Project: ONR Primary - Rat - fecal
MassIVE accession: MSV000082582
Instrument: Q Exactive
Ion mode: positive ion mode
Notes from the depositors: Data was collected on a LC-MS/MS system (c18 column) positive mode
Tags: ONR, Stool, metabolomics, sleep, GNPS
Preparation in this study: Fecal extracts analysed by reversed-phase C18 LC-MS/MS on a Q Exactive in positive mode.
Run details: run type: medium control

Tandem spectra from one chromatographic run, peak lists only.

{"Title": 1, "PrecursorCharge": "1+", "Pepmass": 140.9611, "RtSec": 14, "msms": [[135.9561,117],[134.9963,106],[130.9772,73],[119.0187,165],[118.0348,326],[117.9456,153],[116.9857,213],[116.9728,61],[112.9667,266],[101.0083,68],[100.0243,999],[99.9351,49],[98.9753,316],[96.9718,61],[82.0138,184],[71.9405,56],[56.9652,124],[55.9458,142]]}

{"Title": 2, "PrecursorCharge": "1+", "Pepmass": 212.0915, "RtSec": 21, "msms": [[212.0898,999],[194.0807,989],[191.0386,76],[166.0977,134],[161.0286,54],[155.0285,57],[146.0228,64],[140.0231,50],[136.0398,52],[126.0549,334],[119.0176,57],[108.0443,450],[98.9753,59],[98.0598,49],[97.0283,88],[87.0441,835],[85.0284,58],[73.0286,84]]}

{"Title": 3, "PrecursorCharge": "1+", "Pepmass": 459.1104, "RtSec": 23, "msms": [[459.1042,999],[335.0961,81],[317.0846,489],[165.0154,163],[147.0045,229],[128.0750,86],[63.0511,56],[51.9009,63]]}

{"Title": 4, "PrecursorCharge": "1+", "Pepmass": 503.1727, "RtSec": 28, "msms": [[458.7964,103],[341.0828,602],[297.3091,118],[259.0800,116],[205.0470,999],[185.0412,120],[177.0156,219],[113.0212,108]]}

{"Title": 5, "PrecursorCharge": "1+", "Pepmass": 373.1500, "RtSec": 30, "msms": [[373.1479,999],[362.6707,48],[268.8486,50]]}

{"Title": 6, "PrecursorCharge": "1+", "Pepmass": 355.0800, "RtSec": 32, "msms": [[352.8661,329],[352.1414,266],[205.0470,468],[193.0477,462],[192.0391,999],[138.0995,259],[106.9340,251],[91.0616,215]]}

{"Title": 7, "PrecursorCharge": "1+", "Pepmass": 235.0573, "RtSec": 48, "msms": [[235.0573,999],[211.9417,129],[193.9303,334],[170.9138,84],[149.1946,75],[76.0261,66],[55.0167,54]]}

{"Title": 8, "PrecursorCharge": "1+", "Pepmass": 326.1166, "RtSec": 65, "msms": [[326.1215,999],[287.3739,437],[281.4501,517],[188.4092,489],[166.3078,453],[134.8114,423],[112.6026,410],[109.7005,478],[108.2027,428],[98.1836,396],[78.6786,398],[66.3965,367],[60.7992,388],[59.7857,402],[52.2335,354]]}

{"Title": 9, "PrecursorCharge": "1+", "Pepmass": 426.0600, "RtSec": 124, "msms": [[408.0556,16],[384.7213,14],[313.2172,14],[306.0162,16],[276.9126,13],[272.8643,16],[265.0679,45],[233.9980,19],[233.9606,24],[226.9597,13],[193.0860,263],[162.0632,55],[161.0598,999],[133.0647,302],[115.0537,19],[105.0699,157]]}

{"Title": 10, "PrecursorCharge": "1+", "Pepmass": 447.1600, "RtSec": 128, "msms": [[447.1621,959],[415.1368,369],[369.7364,53],[278.2284,50],[187.2054,52],[175.0364,999]]}

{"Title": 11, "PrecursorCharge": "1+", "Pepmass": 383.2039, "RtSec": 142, "msms": [[383.2059,999],[365.1947,129],[205.9359,28],[150.1457,30]]}

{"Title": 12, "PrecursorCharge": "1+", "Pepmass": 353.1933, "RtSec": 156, "msms": [[353.1938,999],[287.8754,17],[267.0438,15],[138.9918,14],[87.0862,13]]}

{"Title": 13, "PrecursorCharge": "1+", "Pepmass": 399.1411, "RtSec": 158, "msms": [[399.1422,999],[381.1876,36],[106.8539,22],[89.0783,19]]}

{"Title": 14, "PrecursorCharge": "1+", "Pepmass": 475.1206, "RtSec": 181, "msms": [[475.1164,999],[279.0859,86],[250.0798,484],[189.0520,330],[163.0391,359],[162.0284,63],[137.0593,87],[85.0285,120],[69.9415,52]]}

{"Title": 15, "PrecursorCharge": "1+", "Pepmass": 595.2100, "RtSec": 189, "msms": [[595.2147,999],[399.1419,335],[385.1260,282],[219.0612,74],[202.0609,233],[175.0364,824],[119.1422,59],[104.9494,62]]}

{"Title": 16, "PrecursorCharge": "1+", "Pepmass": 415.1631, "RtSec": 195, "msms": [[415.1638,267],[268.0854,19],[264.0826,21],[263.0798,484],[246.0729,52],[245.0694,999],[228.0626,14],[227.0589,296],[209.0479,26],[189.0434,11],[171.0327,19]]}

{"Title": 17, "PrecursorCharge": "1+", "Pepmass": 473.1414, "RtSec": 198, "msms": [[473.1367,879],[290.7266,64],[267.1345,65],[249.0717,93],[248.0656,999],[231.0629,149],[218.0547,112],[217.0468,141],[177.0538,87]]}

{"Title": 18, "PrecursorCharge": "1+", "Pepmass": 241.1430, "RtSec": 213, "msms": [[241.1392,779],[213.0905,232],[203.1277,245],[185.0956,199],[181.0648,192],[167.1066,228],[139.1115,581],[131.0853,216],[121.1010,999],[107.0853,213],[95.0854,277],[93.0699,727],[83.0492,241],[81.0700,276],[79.0543,368],[69.0702,223],[67.0546,201],[57.0339,603]]}

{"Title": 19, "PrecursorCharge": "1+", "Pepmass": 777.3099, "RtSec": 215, "msms": [[777.3052,38],[397.1631,131],[271.7278,19],[219.0627,22],[205.0474,26],[204.0753,27],[181.0503,72],[176.0411,25],[175.0365,655],[159.0416,999],[137.0603,32]]}

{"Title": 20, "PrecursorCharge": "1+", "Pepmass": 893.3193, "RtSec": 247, "msms": [[792.2590,31],[588.3361,31],[464.3251,26],[431.6716,28],[206.0494,35],[205.0470,999],[203.0676,24],[166.0587,28],[165.0545,701],[151.0393,52],[148.1160,21],[137.0596,28],[121.0646,338],[66.0093,21]]}

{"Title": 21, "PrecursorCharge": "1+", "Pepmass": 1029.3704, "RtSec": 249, "msms": [[792.8214,60],[441.0934,55],[404.1996,59],[399.1418,204],[385.1269,225],[251.1819,54],[219.0640,106],[205.0473,332],[201.0849,55],[175.0366,999],[91.9160,49]]}

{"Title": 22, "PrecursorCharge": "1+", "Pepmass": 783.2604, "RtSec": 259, "msms": [[408.1178,107],[343.1306,69],[325.1036,999],[294.0855,117],[245.8339,62],[130.9330,67]]}

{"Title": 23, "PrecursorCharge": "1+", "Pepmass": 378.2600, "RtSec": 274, "msms": [[356.1902,44],[355.2317,10],[355.1880,315],[338.1805,134],[337.1769,999],[316.1990,12],[315.1955,119],[298.1885,13],[297.1846,169],[269.1900,47],[251.1801,39],[211.1489,14],[145.1020,10],[121.1015,12]]}

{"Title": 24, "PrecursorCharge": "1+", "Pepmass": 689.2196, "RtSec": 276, "msms": [[689.2199,68],[445.3507,30],[430.1791,32],[374.2019,40],[373.1984,999],[359.1815,63],[358.2020,41],[357.1986,58],[355.1869,147],[354.9599,29],[318.7349,33],[313.1829,44],[287.0882,122],[273.0732,171],[206.7701,28],[195.8681,29],[185.0951,30],[90.9843,28]]}

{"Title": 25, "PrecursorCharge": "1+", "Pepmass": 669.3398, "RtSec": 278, "msms": [[528.4088,43],[455.2133,42],[354.1761,52],[353.1723,890],[351.1206,127],[340.1602,78],[339.1566,999],[321.1457,390],[321.1122,75],[320.1009,55],[319.0949,309],[205.0472,186],[191.0708,75],[185.8183,36],[175.0759,32],[167.0706,46],[137.0605,57],[121.0280,83]]}

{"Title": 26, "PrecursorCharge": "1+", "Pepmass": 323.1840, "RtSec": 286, "msms": [[323.1831,999],[305.1738,437],[287.1636,257],[259.1690,402],[258.1936,289],[179.1063,461],[165.0909,399],[153.0908,368],[137.0961,276],[123.0802,245],[119.0854,215],[107.0855,291],[99.0805,235],[97.0645,214],[93.0700,285],[81.0700,519],[79.0544,227],[71.0858,279]]}

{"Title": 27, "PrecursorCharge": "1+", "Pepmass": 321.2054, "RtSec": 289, "msms": [[321.2035,999],[303.1941,272],[275.1994,180],[257.1898,874],[239.1790,171],[197.1329,174],[189.1272,337],[173.1322,237],[171.1161,151],[161.1327,146],[149.0959,163],[147.1169,158],[135.0802,309],[107.0855,204],[95.0854,157],[83.0856,270],[81.0701,164],[55.0547,143]]}

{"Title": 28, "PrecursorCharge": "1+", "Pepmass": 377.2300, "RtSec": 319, "msms": [[377.2320,999],[367.0057,51],[359.2223,54],[205.0853,55],[186.1123,47],[163.1106,68],[145.1013,58],[133.1018,56],[127.1112,64],[125.0962,82],[123.0797,46],[109.1010,45],[107.0857,103],[95.0857,54],[93.0704,57]]}

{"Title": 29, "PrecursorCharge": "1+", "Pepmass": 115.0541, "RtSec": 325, "msms": [[115.0542,804],[110.9587,34],[98.0965,18],[92.9481,324],[91.0009,17],[90.9475,16],[88.0757,16],[86.0602,30],[74.9378,999],[73.9301,66],[72.9375,61],[71.0294,73],[70.0654,18],[69.0702,35],[69.0341,16],[57.9353,103],[56.9654,66],[55.0549,19]]}

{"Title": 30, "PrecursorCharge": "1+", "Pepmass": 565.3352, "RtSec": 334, "msms": [[565.3370,999],[486.0312,49],[401.7289,45],[351.2142,92],[289.7702,44],[181.8436,43],[151.1120,45],[133.1012,69],[119.0856,40],[109.1012,84],[107.0855,94],[95.0857,104],[85.9806,39],[83.0858,68],[81.0702,60],[77.9913,37],[67.0546,75],[51.9822,38]]}

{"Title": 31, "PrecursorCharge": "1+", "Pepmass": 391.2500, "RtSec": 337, "msms": [[391.2487,999],[385.7229,56],[369.1934,81],[229.0750,80],[149.0232,69],[147.1171,45],[109.1007,42],[107.0856,60],[99.0804,38],[95.0490,44],[71.0600,37],[61.0456,36]]}

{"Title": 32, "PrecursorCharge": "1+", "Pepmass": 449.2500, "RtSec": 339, "msms": [[449.2478,999],[308.2438,77],[307.9697,69],[209.8325,85],[202.0639,69],[201.0126,68],[189.2085,82],[163.1149,82],[145.1012,87],[134.1339,69],[125.0597,88],[121.1009,97],[111.0808,72],[109.1013,112],[107.0857,97],[95.0856,116],[81.0701,125],[71.0496,66]]}

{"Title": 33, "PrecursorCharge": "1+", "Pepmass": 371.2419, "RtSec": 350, "msms": [[371.2473,598],[227.1277,169],[189.1121,571],[171.1012,85],[135.0805,109],[127.1118,479],[125.0961,813],[109.1012,380],[107.0854,273],[97.1012,798],[95.0855,91],[83.0857,294],[81.0701,152],[79.0545,112],[69.0338,98],[67.0546,325],[57.0704,999],[55.0547,249]]}

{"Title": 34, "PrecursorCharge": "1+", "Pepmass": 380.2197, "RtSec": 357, "msms": [[340.1967,51],[339.1933,399],[322.1857,124],[321.1824,999]]}

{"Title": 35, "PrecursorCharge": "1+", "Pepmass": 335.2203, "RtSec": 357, "msms": [[335.2194,999],[317.2104,118],[271.2057,204],[259.1686,120],[253.1950,153],[213.1638,198],[201.1638,609],[193.1222,103],[159.1169,290],[157.1016,103],[145.1011,118],[131.0855,111],[109.1012,136],[105.0698,110],[93.0699,120],[89.0597,283],[81.0701,187],[59.0496,137]]}

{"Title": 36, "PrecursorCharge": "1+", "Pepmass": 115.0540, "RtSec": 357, "msms": [[115.0543,678],[110.9588,53],[92.9991,11],[92.9482,373],[91.9997,56],[91.0007,15],[88.0757,12],[86.0602,41],[74.9378,999],[73.9300,89],[72.9376,42],[71.0296,39],[69.0703,22],[57.9352,134],[56.9652,12]]}

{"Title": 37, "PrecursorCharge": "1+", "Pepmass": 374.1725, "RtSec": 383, "msms": [[351.1566,44],[334.1489,103],[333.1459,999],[305.1506,136]]}

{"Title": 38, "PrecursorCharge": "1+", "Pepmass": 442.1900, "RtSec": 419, "msms": [[420.1664,107],[419.1710,229],[418.1678,225],[377.1437,195],[376.1297,138],[375.1264,215],[361.1312,157],[360.1349,340],[359.1317,452],[331.1356,128],[316.1441,110],[314.1286,113],[313.1291,166],[312.1082,165],[311.1088,175],[150.9573,134],[120.9649,156],[118.9674,999]]}

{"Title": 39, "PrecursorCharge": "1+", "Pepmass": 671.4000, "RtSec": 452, "msms": [[671.3948,86],[592.8668,14],[444.3875,15],[373.1981,47],[359.1608,20],[357.2023,32],[355.1875,95],[348.1985,119],[347.1957,999],[339.1923,131],[337.1779,67],[321.1835,142],[227.1273,17],[149.0972,14],[109.1011,28],[95.0856,18],[81.0701,19],[67.0549,21]]}

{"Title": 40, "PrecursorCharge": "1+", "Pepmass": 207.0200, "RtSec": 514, "msms": [[184.0015,135],[165.9909,86],[156.9904,46],[142.9756,11],[133.9747,322],[116.9724,38],[115.9641,999],[84.9458,10]]}

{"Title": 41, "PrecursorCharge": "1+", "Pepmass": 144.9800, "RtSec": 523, "msms": [[144.9820,56],[122.9700,12],[121.9660,999],[103.9554,127],[62.9294,181]]}

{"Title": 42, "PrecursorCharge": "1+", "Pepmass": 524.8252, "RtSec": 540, "msms": [[320.8626,354],[252.8763,574],[246.0932,47],[234.2535,49],[206.0569,55],[184.8887,999],[161.0266,51]]}

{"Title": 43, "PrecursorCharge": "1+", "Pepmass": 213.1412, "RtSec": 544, "msms": [[213.1427,999],[195.1304,156],[149.9407,124],[145.0434,205],[121.9566,192],[114.9440,108],[88.0759,187]]}

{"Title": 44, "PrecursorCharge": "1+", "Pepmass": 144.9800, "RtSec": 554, "msms": [[144.9820,56],[122.9699,11],[121.9660,999],[103.9555,131],[62.9294,167]]}

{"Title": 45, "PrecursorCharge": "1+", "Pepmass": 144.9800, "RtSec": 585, "msms": [[144.9820,55],[122.9697,12],[121.9661,999],[103.9555,122],[62.9294,184]]}

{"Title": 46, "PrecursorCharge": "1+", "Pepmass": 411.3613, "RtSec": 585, "msms": [[411.3622,999],[267.5829,68],[223.3393,75],[161.2615,80],[111.3633,61],[106.6689,62],[95.0854,80],[81.0701,340],[68.8187,70],[55.8014,54],[53.1103,52]]}

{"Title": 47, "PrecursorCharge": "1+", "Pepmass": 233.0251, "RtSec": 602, "msms": [[212.1285,70],[210.8988,77],[174.1272,78],[169.1824,61],[147.0142,149],[105.0041,75],[104.0082,999],[87.9768,453],[87.9725,59],[59.0378,53]]}

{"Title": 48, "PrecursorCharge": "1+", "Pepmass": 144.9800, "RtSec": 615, "msms": [[144.9820,57],[122.9697,12],[121.9660,999],[103.9554,112],[62.9294,180]]}

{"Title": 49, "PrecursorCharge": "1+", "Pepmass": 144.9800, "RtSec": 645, "msms": [[144.9820,60],[122.9696,14],[121.9660,999],[103.9554,125],[62.9294,177]]}

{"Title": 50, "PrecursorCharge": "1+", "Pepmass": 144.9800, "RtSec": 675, "msms": [[144.9820,57],[122.9697,12],[121.9660,999],[103.9554,121],[62.9294,179]]}

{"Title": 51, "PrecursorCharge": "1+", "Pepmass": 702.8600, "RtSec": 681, "msms": [[584.6246,90],[391.1712,76],[226.9518,999],[158.9637,719],[104.9125,61],[90.9766,581]]}

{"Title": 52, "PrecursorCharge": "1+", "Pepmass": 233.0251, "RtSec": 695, "msms": [[147.0139,130],[110.8839,69],[105.0033,96],[104.0082,999],[87.9770,549],[76.0821,58],[56.0005,49]]}

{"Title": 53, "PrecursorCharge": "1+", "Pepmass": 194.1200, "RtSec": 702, "msms": [[194.1173,999],[135.0441,561],[101.9168,42],[58.0655,275]]}

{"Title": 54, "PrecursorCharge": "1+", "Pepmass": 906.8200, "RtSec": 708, "msms": [[553.9576,14],[485.2004,13],[430.9147,60],[428.9381,14],[362.9257,194],[294.9388,24],[226.9516,999],[158.9640,602],[153.8549,11],[90.9766,420]]}

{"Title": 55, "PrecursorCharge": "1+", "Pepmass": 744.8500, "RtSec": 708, "msms": [[404.9159,43],[336.9266,241],[226.9515,45],[200.9521,999],[158.9640,44],[91.9138,11],[90.9766,69],[64.9778,578]]}

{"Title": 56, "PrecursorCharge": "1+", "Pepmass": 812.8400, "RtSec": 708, "msms": [[704.8824,17],[609.4557,19],[404.9163,62],[336.9270,186],[226.9511,114],[200.9520,999],[192.1092,16],[174.9540,16],[158.9642,99],[90.9766,116],[76.0068,12],[70.1047,13],[64.9777,472],[61.0830,12]]}

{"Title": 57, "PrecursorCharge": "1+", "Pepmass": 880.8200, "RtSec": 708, "msms": [[675.8445,25],[598.5454,28],[508.2424,23],[460.7891,24],[404.9159,26],[336.9272,229],[301.0565,27],[226.9519,104],[200.9521,999],[158.9639,109],[116.1365,23],[96.0630,19],[91.9127,55],[90.9766,136],[64.9777,415]]}
